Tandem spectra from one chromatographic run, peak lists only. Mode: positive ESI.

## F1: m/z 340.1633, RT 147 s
 Product m/z    Rel. Int.
-------------------------
    121.1007            2
    123.0801            4
    128.0702            2
    132.1018           23
    136.0755            2
    155.9926            1
    158.0606            2
    181.0971           30
    209.0919           23
    209.1282           12
    211.0339            3
    223.1075            3
    229.1550            2
    239.8019            2
    263.1389           10
    281.1502            8
    294.9860            2
    299.8830            2
    317.1271            3
    319.1793            2
    323.1602            2
    340.1630          100

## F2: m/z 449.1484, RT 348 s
 Product m/z    Rel. Int.
-------------------------
    101.0596            8
    109.0648            7
    109.1011            5
    111.0441            5
    111.0804            7
    113.0597           13
    115.0753           13
    123.0803           16
    125.0597            6
    125.0960            4
    127.0752            4
    131.0701            5
    133.0647            3
    137.0959            3
    139.0749            3
    141.0910            4
    147.1168            3
    157.0859            3
    165.0908            3
    169.0858           11
    171.1016            3
    183.1011            5
    213.2295            3
    260.9922            9
    314.9877            3
    337.0030            3
    337.0236           59
    338.0270            5
    350.9387            2
    393.0863          100
    394.0898            7
    409.1617           37
    434.1132            4
    449.1496           10

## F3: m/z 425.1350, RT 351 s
 Product m/z    Rel. Int.
-------------------------
    100.8766            3
    101.0597            7
    101.0909            3
    106.0538            4
    109.1011            4
    111.0802            5
    113.0595            7
    115.0753            4
    121.8386            3
    123.0416           24
    123.0802           12
    131.0703            5
    137.0571            9
    145.0494            4
    179.0796            4
    181.0837           16
    195.0999            4
    237.1092           11
    251.1254            4
    295.1516           13
    425.1355          100

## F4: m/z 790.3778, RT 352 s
 Product m/z    Rel. Int.
-------------------------
    105.0698          100
    106.0732            4
    119.0491            3
    121.0647           30
    129.0545            4
    147.0650            7
    267.1225           10
    387.1800           14

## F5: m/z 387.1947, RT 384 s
 Product m/z    Rel. Int.
-------------------------
    101.0597            3
    105.0699           30
    113.0597            3
    119.0491           17
    121.0648            3
    175.0154           14
    231.0780            4
    275.0678            9
    331.1304          100
    332.1339           10
    387.1936            8

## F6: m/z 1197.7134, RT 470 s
 Product m/z    Rel. Int.
-------------------------
    123.0804            3
    173.0920            8
    187.1075           12
    189.0869           12
    191.1175            7
    201.1228           10
    215.1027            6
    219.1127           10
    229.1183           25
    242.1132            5
    260.1241           25
    288.1553            7
    302.1340            6
    308.2942           13
    328.1865            6
    336.2896           69
    336.3099            3
    337.2919            4
    347.1717            5
    359.1927           13
    397.2075            4
    403.1821            3
    415.2193            5
    449.3738           20
    474.2186            8
    516.2661            7
    536.4053            3
    564.4008           52
    565.4036            5
    587.3031            5
    663.4680            9
    750.4998            4
    904.5718            7
    922.5850          100
    923.5894           18
   1023.6458            3

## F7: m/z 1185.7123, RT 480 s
 Product m/z    Rel. Int.
-------------------------
    171.0761            5
    173.0919            8
    187.1076           16
    189.0868            6
    191.1176            5
    215.1025           27
    219.1127            7
    242.1130            6
    260.1241           22
    276.1337            4
    286.1754            4
    288.1549            7
    302.1340            5
    310.3098            3
    314.1701            6
    338.3051           72
    338.3253            4
    339.3088            4
    347.1714            3
    359.1922           16
    403.1817            5
    437.3732           25
    438.3759            3
    474.2198           11
    502.2494            4
    524.4041            5
    537.4863            5
    552.4004           51
    553.4023            8
    573.2866            3
    651.4693           10
    738.4991            5
    892.5735            6
    910.5848          100
    911.5856           21
   1011.6483            3

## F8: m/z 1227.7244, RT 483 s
 Product m/z    Rel. Int.
-------------------------
    187.1077           13
    189.0871            4
    201.1231            8
    215.1024            8
    219.1123            3
    229.1182           42
    231.0976           10
    260.1238            4
    276.1340            4
    282.1809            6
    284.1238            6
    300.1912            3
    302.1345           17
    312.1544            5
    324.2895           83
    328.1860           12
    364.3208           10
    379.1968            4
    397.2077           14
    421.2082            5
    437.3736           31
    463.3881            6
    524.4053            5
    552.4003          100
    553.4025           13
    563.5044            4
    578.4158            7
    623.4739            7
    651.4690           35
    652.4724            4
    720.4901           20
    738.5005           10
    863.5464            6
    936.6022           18
    951.6232            9
    952.6131            6

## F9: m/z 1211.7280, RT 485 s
 Product m/z    Rel. Int.
-------------------------
    120.0808            2
    171.0765            5
    173.0920            7
    187.1076           13
    189.0868           11
    191.1182            6
    215.1026           23
    219.1131            8
    242.1128            6
    260.1241           20
    276.1341            4
    286.1756            4
    288.1550            6
    302.1353            5
    314.1709            6
    336.3262           12
    347.1703            6
    359.1925           14
    364.3209           68
    365.3238            4
    401.2031            3
    403.1820            4
    463.3895           22
    464.3915            2
    474.2193            6
    502.2499            4
    573.2871            5
    578.4160           39
    579.4178            5
    649.4913            3
    677.4845            9
    764.5154            4
    918.5896            6
    936.6008          100
    937.6043           22

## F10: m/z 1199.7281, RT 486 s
 Product m/z    Rel. Int.
-------------------------
    171.0760            3
    173.0922            7
    187.1076            9
    189.0870            9
    191.1176            5
    201.1231            8
    215.1020            5
    219.1123            6
    229.1182           24
    242.1130            5
    260.1241           21
    276.1342            4
    288.1552            8
    300.1916            3
    302.1351            5
    328.1863            7
    338.3052           54
    339.3084            4
    347.1712            4
    359.1925           13
    397.2081            3
    403.1808            3
    415.2180            3
    451.3891           17
    474.2192            6
    516.2664            6
    538.4210            3
    566.4160           39
    567.4175            6
    587.3021            4
    637.4863            3
    665.4841            9
    752.5152            5
    906.5900            5
    924.6008          100
    925.6033           16

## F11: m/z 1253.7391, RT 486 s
 Product m/z    Rel. Int.
-------------------------
    120.0807            4
    187.1073           11
    201.1230           11
    215.1024            5
    219.1129            4
    229.1183           34
    231.0972           10
    282.1810            6
    284.1240           11
    300.1911            6
    302.1344           21
    312.1548            5
    322.3104           13
    328.1864            7
    330.1659            4
    350.3052          100
    351.3078            5
    379.1967            3
    397.2076           11
    401.2030            3
    421.2081            3
    463.3892           34
    537.4873            3
    550.4209            6
    564.4015            3
    578.4161           95
    579.4166            9
    649.4874            6
    677.4835           25
    678.4893            3
    728.4917            4
    746.5072           14
    747.5044            3
    764.5132            8
    889.5651            4
   1253.7290            3

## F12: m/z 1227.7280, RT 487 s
 Product m/z    Rel. Int.
-------------------------
    173.0921            6
    187.1076           26
    189.0869           10
    191.1178            7
    215.1027           39
    219.1129            7
    229.1183           18
    231.0976            9
    260.1241           19
    276.1337            6
    284.1236           12
    288.1550            6
    302.1343           26
    314.1705            8
    336.3264            9
    338.3052           99
    339.3089            8
    359.1924           11
    364.3208           42
    365.3245           28
    383.1927           12
    427.1821            9
    437.3735           43
    477.4061            8
    478.4071            9
    552.4004          100
    553.4035           11
    592.4315           13
    593.4344           21
    623.4761            8
    651.4691           42
    720.4905           23
    738.5007           11
    950.6164           13
    951.6196           60
    952.6224           31

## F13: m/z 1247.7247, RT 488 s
 Product m/z    Rel. Int.
-------------------------
    134.9413            1
    137.0577            1
    147.0561            1
    223.8985            1
    273.2107            1
    313.7982            1
    534.4013            1
    537.4881            1
    553.4036            2
    554.4095            1
    638.2955            1
    652.4682            1
    656.3011           20
    657.3051            1
    746.7986            1
    901.5667            1
    960.3179            1
    971.6431            1
   1121.1885            1
   1169.9016            1
   1194.9999            1
   1229.7101            1
   1247.7250          100

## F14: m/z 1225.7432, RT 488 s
 Product m/z    Rel. Int.
-------------------------
    171.0763            4
    173.0920            8
    187.1076           13
    189.0868           12
    191.1176            6
    201.1231           10
    215.1025            7
    219.1126            8
    229.1181           29
    242.1133            5
    260.1239           25
    276.1341            5
    282.1810            4
    288.1553            9
    300.1916            3
    302.1345            6
    328.1862            8
    336.3258           15
    347.1711            6
    359.1922           16
    364.3207           81
    365.3240            7
    397.2076            3
    403.1819            4
    415.2185            4
    474.2192            7
    477.4049           21
    516.2661            7
    587.3033            5
    592.4317           43
    593.4346            7
    691.4997            9
    778.5315            5
    932.6054            6
    950.6163          100
    951.6191           22

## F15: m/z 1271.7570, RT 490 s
 Product m/z    Rel. Int.
-------------------------
    187.1075           18
    215.1026           41
    219.1128            7
    231.0973           20
    268.1653            6
    276.1339            8
    284.1238           16
    302.1342           30
    312.1543            7
    314.1707           16
    336.3261           12
    354.3369           13
    364.3208          100
    365.3246           21
    382.3314           98
    383.1925           18
    401.2031           11
    427.1829           13
    463.3890           39
    464.3915           13
    481.3999           21
    516.2290            7
    550.4214           10
    578.4163           97
    579.4194           43
    596.4269           44
    649.4905            9
    677.4847           42
    678.4882           18
    695.4949           36
    746.5057           22
    747.5098           12
    764.5202           14
    889.5628            9
    890.5627            7
    907.5721            7

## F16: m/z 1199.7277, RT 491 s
 Product m/z    Rel. Int.
-------------------------
    171.0761            4
    173.0918            9
    187.1075           14
    189.0866           10
    191.1178            5
    215.1024           24
    219.1131            6
    242.1133            5
    260.1238           26
    276.1336            3
    288.1554            7
    302.1343            5
    314.1706            7
    324.3261            3
    347.1709            5
    352.3208           59
    353.3245            4
    357.1550            3
    359.1927           12
    385.1704            2
    401.2032            4
    403.1817            3
    407.1904            2
    451.3890           18
    474.2205            8
    502.2492            6
    537.4872            3
    566.4158           42
    567.4192            4
    573.2854            3
    665.4835           10
    752.5146            5
    906.5873            6
    924.6010          100
    925.6055           18
   1025.6586            2

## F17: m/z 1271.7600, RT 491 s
 Product m/z    Rel. Int.
-------------------------
    187.1074           23
    215.1026           37
    219.1125            8
    229.1180            9
    231.0975           20
    276.1336            9
    284.1244           12
    286.1760            7
    302.1343           38
    312.1551            9
    314.1705            9
    336.3260           13
    354.3361           10
    364.3208           91
    365.3238           20
    382.3314           58
    383.1924           12
    401.2026            8
    427.1822           13
    463.3893           30
    464.3920            7
    481.4009           13
    516.2285            8
    550.4205            8
    578.4158          100
    579.4199           38
    596.4257           29
    649.4895            9
    677.4844           36
    678.4877           18
    695.4945           19
    746.5065           20
    747.5060           10
    764.5170           15
    765.5187            7
    889.5604            8

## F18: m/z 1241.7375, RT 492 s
 Product m/z    Rel. Int.
-------------------------
    120.0806            3
    187.1076            8
    191.1180            2
    201.1235            7
    215.1024            6
    219.1126            3
    229.1182           36
    231.0975           11
    276.1343            3
    282.1811            6
    284.1240            9
    300.1915            6
    302.1345           19
    310.3097            3
    312.1550            5
    328.1867            9
    338.3052           83
    339.3087            7
    379.1982            4
    397.2080           13
    401.2029            3
    415.2180            3
    427.1813            3
    441.1978            3
    451.3892           31
    452.3927            3
    538.4211            6
    566.4162          100
    567.4192           13
    637.4902            6
    665.4840           27
    666.4889            4
    734.5059           20
    735.5082            3
    752.5156           10
    877.5621            4

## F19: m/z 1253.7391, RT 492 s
 Product m/z    Rel. Int.
-------------------------
    187.1077           19
    215.1025           26
    219.1125            3
    231.0976           11
    268.1654            4
    276.1345            4
    284.1241           10
    286.1754            3
    302.1346           21
    312.1549            4
    314.1712            7
    336.3252           12
    350.3060            4
    364.3209          100
    365.1815            5
    365.3243            7
    383.1921           14
    390.3365            2
    401.2030            6
    421.2089            4
    427.1821            7
    463.3893           37
    464.3917            3
    516.2288            4
    550.4208            6
    578.4163           85
    579.4198            8
    649.4900            8
    677.4854           29
    678.4875            3
    728.4935            3
    746.5054           21
    764.5157            8
    889.5609            4
    977.6353            3
    978.6238            3

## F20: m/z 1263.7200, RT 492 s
 Product m/z    Rel. Int.
-------------------------
    108.8708            1
    123.9956            1
    124.1580            1
    166.8448            1
    184.2302            1
    224.1046            2
    441.7850            2
    495.9203            1
    501.3878            2
    532.6691            2
    687.9779            2
    698.3120           26
    698.3677            2
   1034.3732            2
   1113.1367            2
   1157.4269            2
   1203.6990            2
   1263.7201          100

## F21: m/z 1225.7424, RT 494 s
 Product m/z    Rel. Int.
-------------------------
    171.0764            4
    173.0919            8
    187.1076           17
    189.0870           13
    191.1177            5
    215.1026           22
    219.1127            9
    229.1183            3
    242.1134            8
    260.1241           20
    276.1343            3
    286.1760            3
    288.1551            7
    302.1347            5
    314.1709            6
    347.1717            4
    350.3417           11
    359.1924           16
    364.3207            6
    378.3365           72
    379.3399            6
    401.2027            4
    403.1813            5
    474.2195            8
    477.4048           22
    502.2493            5
    564.4349            3
    573.2878            3
    592.4318           40
    593.4359            7
    691.5009            8
    778.5288            3
    932.6037            4
    950.6161          100
    951.6199           22
   1051.6715            3

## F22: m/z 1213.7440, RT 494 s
 Product m/z    Rel. Int.
-------------------------
    120.0808            3
    171.0765            4
    173.0922            7
    187.1075           10
    189.0870            9
    191.1180            5
    201.1233            5
    215.1025            6
    219.1129            7
    229.1182           21
    242.1135            5
    260.1239           24
    276.1341            4
    282.1811            4
    288.1552            9
    300.1919            4
    302.1343            7
    328.1866            9
    347.1713            4
    352.3208           66
    353.3242            5
    359.1924           15
    397.2085            3
    415.2188            3
    465.4052           18
    474.2188            8
    516.2659            6
    552.4375            3
    580.4319           39
    581.4356            6
    587.3032            5
    679.5010            8
    766.5342            4
    920.6063            5
    938.6166          100
    939.6194           23

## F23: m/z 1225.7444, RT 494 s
 Product m/z    Rel. Int.
-------------------------
    120.0807            3
    171.0763            4
    173.0920            7
    187.1075           16
    189.0870           12
    191.1179            6
    215.1026           22
    219.1127            7
    242.1129            4
    260.1239           24
    276.1340            5
    288.1551            8
    302.1346            8
    314.1707            7
    347.1715            5
    350.3413           11
    359.1922           13
    364.3204            5
    378.3365           66
    379.3400            6
    383.1925            3
    403.1827            6
    474.2197            8
    477.4053           19
    478.4072            3
    502.2495            4
    573.2875            4
    592.4319           34
    593.4360            5
    691.4981            8
    692.5040            3
    778.5300            4
    932.6014            6
    950.6166          100
    951.6187           23
   1051.6753            4

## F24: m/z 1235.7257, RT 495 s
 Product m/z    Rel. Int.
-------------------------
    120.0394            1
    120.1135            1
    125.1402            1
    137.0576            1
    193.9263            1
    239.2756            1
    262.9945            1
    321.0990            1
    399.7288            1
    481.3988            1
    537.4889            2
    567.4120            1
    656.3018           24
    657.3066            2
    717.6319            1
    771.3271            2
    901.1826            1
   1033.3888            1
   1217.7112            2
   1235.7247          100

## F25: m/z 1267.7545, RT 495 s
 Product m/z    Rel. Int.
-------------------------
    187.1077            7
    201.1233            7
    215.1028            5
    219.1129            2
    229.1182           32
    231.0976            9
    276.1346            3
    282.1808            6
    284.1240            8
    300.1921            4
    302.1344           19
    312.1558            5
    328.1868            8
    330.1658            2
    336.3260           12
    364.3209          100
    365.3242            7
    379.1967            4
    397.2083           12
    415.2184            3
    421.2081            3
    427.1815            3
    449.2029            2
    477.4049           32
    478.4063            3
    564.4371            4
    592.4320           83
    593.4355           11
    663.5053            5
    691.5005           25
    692.5040            2
    760.5215           15
    761.5255            2
    778.5320            8
    903.5795            4
   1267.7406            2

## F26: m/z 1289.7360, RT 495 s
 Product m/z    Rel. Int.
-------------------------
    123.0415            1
    296.9836            1
    302.1355            1
    366.3285            1
    382.3305            2
    383.3355            1
    599.2441            1
    680.3029            1
    698.3120           24
    699.3171            2
    813.3420            2
    821.2797            1
    865.4294            1
    868.5862            1
    914.3094            1
    998.4855            1
   1176.5074            1
   1229.7094            2
   1271.7253            3
   1289.7350          100

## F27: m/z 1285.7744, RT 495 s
 Product m/z    Rel. Int.
-------------------------
    187.1077           11
    201.1233            9
    215.1026            9
    229.1182           42
    231.0974           18
    276.1344            8
    282.1809            7
    284.1241           10
    302.1345           30
    312.1548           11
    328.1865           11
    336.3258            9
    354.3367            8
    364.3208          100
    365.3245           23
    382.3314           50
    397.2080           16
    401.2030            8
    421.2080            7
    427.1829            6
    477.4049           29
    478.4088           12
    495.4155           12
    564.4373            7
    592.4316           94
    593.4349           43
    610.4429           23
    663.5034            5
    691.5002           35
    692.5030           19
    709.5114           16
    760.5213           20
    761.5242           10
    778.5314           12
    779.5327            6
    903.5793            7

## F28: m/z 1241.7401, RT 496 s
 Product m/z    Rel. Int.
-------------------------
    187.1077           17
    215.1026           33
    229.1180            4
    231.0974           10
    260.1236            3
    268.1653            4
    276.1343            4
    284.1241           10
    286.1758            5
    302.1345           22
    312.1548            6
    314.1711            7
    324.3260            3
    338.3044            3
    352.3209           90
    353.3244            8
    365.1820            3
    378.3365            8
    379.3403            5
    383.1926           11
    401.2034            6
    421.2072            3
    427.1817            4
    449.2017            4
    451.3892           38
    452.3925            4
    566.4163          100
    567.4191           12
    637.4889            7
    665.4846           31
    666.4880            6
    734.5059           20
    752.5169            9
    877.5620            5
    965.6337           12
    966.6337            6

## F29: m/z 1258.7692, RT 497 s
 Product m/z    Rel. Int.
-------------------------
    187.1072           13
    215.1027           21
    229.1181           10
    231.0975            9
    268.1655            5
    276.1337            7
    284.1237           10
    302.1348           18
    312.1556            7
    314.1705           11
    338.3049            4
    347.1716            4
    352.3210           76
    353.3244            6
    359.1921            7
    378.3369           10
    379.3392            8
    383.1935            8
    396.3476            5
    401.2022            6
    427.1812            7
    451.3897           30
    566.4163          100
    567.4198           11
    606.4494            6
    607.4500            7
    637.4911            9
    665.4845           41
    666.4865            7
    734.5060           21
    735.5095            5
    752.5145           13
    877.5604           11
    964.6258            9
    965.6350           25
    966.6330           11

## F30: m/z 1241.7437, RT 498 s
 Product m/z    Rel. Int.
-------------------------
    173.0919            7
    187.1077           24
    189.0869           10
    201.1233            7
    215.1026           36
    219.1127            7
    229.1183           19
    231.0974           10
    260.1238           13
    284.1240           12
    302.1347           20
    312.1547            6
    314.1709            7
    350.3416            7
    352.3209           90
    353.3240            7
    359.1926            7
    378.3365           34
    379.3401           25
    383.1921           11
    427.1820            6
    451.3892           36
    491.4200            7
    492.4235            7
    566.4162          100
    567.4191           11
    606.4482           12
    607.4506           16
    637.4885            7
    665.4843           32
    666.4888            6
    734.5066           21
    752.5163           11
    964.6339           12
    965.6354           51
    966.6376           24

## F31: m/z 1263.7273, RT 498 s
 Product m/z    Rel. Int.
-------------------------
    278.2809            2
    313.7794            5
    313.7942            3
    313.8089            3
    366.3367            3
    413.5024            2
    537.4882            4
    611.2068            2
    656.3043            7
    657.3041            8
    658.3069            5
    698.3123           17
   1024.2595            3
   1105.7047            3
   1263.7273          100

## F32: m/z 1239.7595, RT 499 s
 Product m/z    Rel. Int.
-------------------------
    171.0763            5
    173.0916            9
    187.1076           12
    189.0868           14
    191.1179            6
    201.1233            7
    215.1026            7
    219.1130            7
    229.1183           22
    242.1134            6
    260.1240           29
    282.1807            5
    284.1246            3
    288.1548            7
    300.1917            4
    302.1345            4
    313.7802            2
    328.1869            7
    347.1714            4
    350.3416           11
    359.1920           13
    378.3364           79
    379.3395            5
    403.1819            3
    415.2187            5
    474.2200            6
    491.4207           21
    516.2657            6
    587.3034            7
    606.4476           36
    607.4504            4
    705.5167            7
    792.5467            4
    946.6213            5
    964.6316          100
    965.6340           21

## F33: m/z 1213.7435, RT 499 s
 Product m/z    Rel. Int.
-------------------------
    171.0764            4
    173.0919            8
    187.1076           19
    189.0867           10
    191.1177            6
    215.1026           27
    219.1125            7
    242.1133            4
    260.1239           19
    276.1341            3
    284.1240            3
    286.1765            3
    288.1550            9
    302.1345            7
    314.1710            5
    338.3412            4
    347.1709            5
    359.1922           12
    366.3364           61
    367.3400            6
    383.1921            3
    401.2028            4
    403.1815            6
    407.1929            3
    465.4052           19
    474.2190            9
    502.2513            4
    573.2865            4
    580.4316           39
    581.4352            3
    679.4999            7
    766.5325            6
    920.6075            5
    938.6163          100
    939.6185           20
   1039.6801            3

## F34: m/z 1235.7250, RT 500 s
 Product m/z    Rel. Int.
-------------------------
    123.0416            1
    125.0901            1
    127.8415            1
    201.0799            1
    258.1120            1
    381.0827            1
    394.3411            1
    446.4669            1
    537.4875            2
    611.9628            1
    638.2915            1
    656.3010           20
    657.3046            3
    899.4960            1
   1217.7130            2
   1235.7238          100

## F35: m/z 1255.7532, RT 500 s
 Product m/z    Rel. Int.
-------------------------
    187.1076            7
    201.1230            7
    215.1023            6
    219.1128            4
    229.1182           40
    231.0975           10
    276.1342            3
    282.1809            6
    284.1239            7
    300.1917            5
    302.1345           20
    312.1552            5
    324.3258            3
    328.1865            9
    347.1705            2
    352.3208           98
    353.3242            6
    379.1972            4
    397.2077           12
    415.2178            3
    421.2083            3
    427.1822            4
    465.4048           37
    466.4088            3
    516.2296            3
    552.4365            5
    580.4317          100
    581.4351           10
    651.5040            7
    679.4999           32
    680.5026            4
    730.5106            3
    748.5207           16
    766.5319            9
    891.5795            5
    979.6490            3

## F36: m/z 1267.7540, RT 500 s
 Product m/z    Rel. Int.
-------------------------
    187.1075           15
    215.1027           27
    219.1126            4
    229.1180            4
    231.0974           14
    268.1652            5
    276.1345            4
    284.1239           10
    286.1761            3
    302.1343           21
    312.1555            3
    314.1710            8
    350.3414            9
    364.3207            6
    365.1822            3
    378.3364          100
    379.3405            6
    383.1919           11
    401.2027            8
    421.2081            3
    427.1814            5
    449.2025            3
    477.4048           34
    478.4074            3
    564.4365            4
    592.4318           87
    593.4348           11
    663.5041            5
    691.5000           27
    692.5027            4
    760.5200           19
    761.5207            3
    778.5325            9
    903.5756            5
    991.6472            3
    992.6376            4

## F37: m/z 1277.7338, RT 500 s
 Product m/z    Rel. Int.
-------------------------
    126.1098            1
    230.8599            1
    249.2507            1
    525.6601            1
    547.2332            1
    599.2408            1
    698.3119           23
    699.3180            3
   1146.2738            1
   1217.7120            2
   1259.7244            2
   1277.7354          100

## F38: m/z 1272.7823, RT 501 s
 Product m/z    Rel. Int.
-------------------------
    187.1074            6
    201.1232            6
    215.1026            8
    219.1124            4
    229.1181           30
    231.0975            5
    243.1336            4
    260.1240            4
    282.1808            6
    284.1237            5
    300.1917            3
    302.1343           17
    312.1548            5
    328.1866            9
    352.3209           77
    353.3241            7
    392.3513            6
    397.2080           17
    401.2037            5
    465.4052           31
    466.4075            5
    516.2302            4
    537.4865            3
    552.4362            4
    580.4318          100
    581.4348           11
    594.4439            4
    595.4499            4
    651.5059            9
    679.5001           42
    680.5027            9
    748.5217           22
    766.5309           12
    891.5764            5
    979.6457            4
    980.6284            4

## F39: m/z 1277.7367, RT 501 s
 Product m/z    Rel. Int.
-------------------------
    123.0417            2
    195.1009            1
    257.8158            1
    374.6870            1
    395.0598            1
    698.3116           20
    698.3681            2
    699.3182            3
    700.6151            1
    704.4479            1
   1217.7106            2
   1259.7178            2
   1271.5555            1
   1277.7350          100

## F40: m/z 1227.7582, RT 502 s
 Product m/z    Rel. Int.
-------------------------
    120.0806            3
    171.0767            5
    173.0921            7
    187.1076           12
    189.0869           10
    191.1174            5
    201.1233            7
    215.1031            5
    219.1126            8
    229.1183           27
    242.1137            5
    260.1241           18
    276.1341            3
    282.1811            3
    288.1555            9
    300.1917            3
    302.1347            4
    328.1865            7
    347.1716            5
    359.1924           13
    366.3366           66
    367.3391            4
    397.2083            3
    415.2191            5
    474.2186            7
    479.4208           17
    516.2661            7
    587.3051            4
    594.4476           40
    595.4509            4
    693.5151            9
    780.5463            4
    934.6248            6
    952.6321          100
    953.6343           19
   1053.6917            4

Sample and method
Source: Streptomyces sp.
MS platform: Q Exactive
Medium: ISP-2 agar
Method: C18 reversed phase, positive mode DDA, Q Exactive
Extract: methanol
Time: 14 days
Material: culture extract
Title: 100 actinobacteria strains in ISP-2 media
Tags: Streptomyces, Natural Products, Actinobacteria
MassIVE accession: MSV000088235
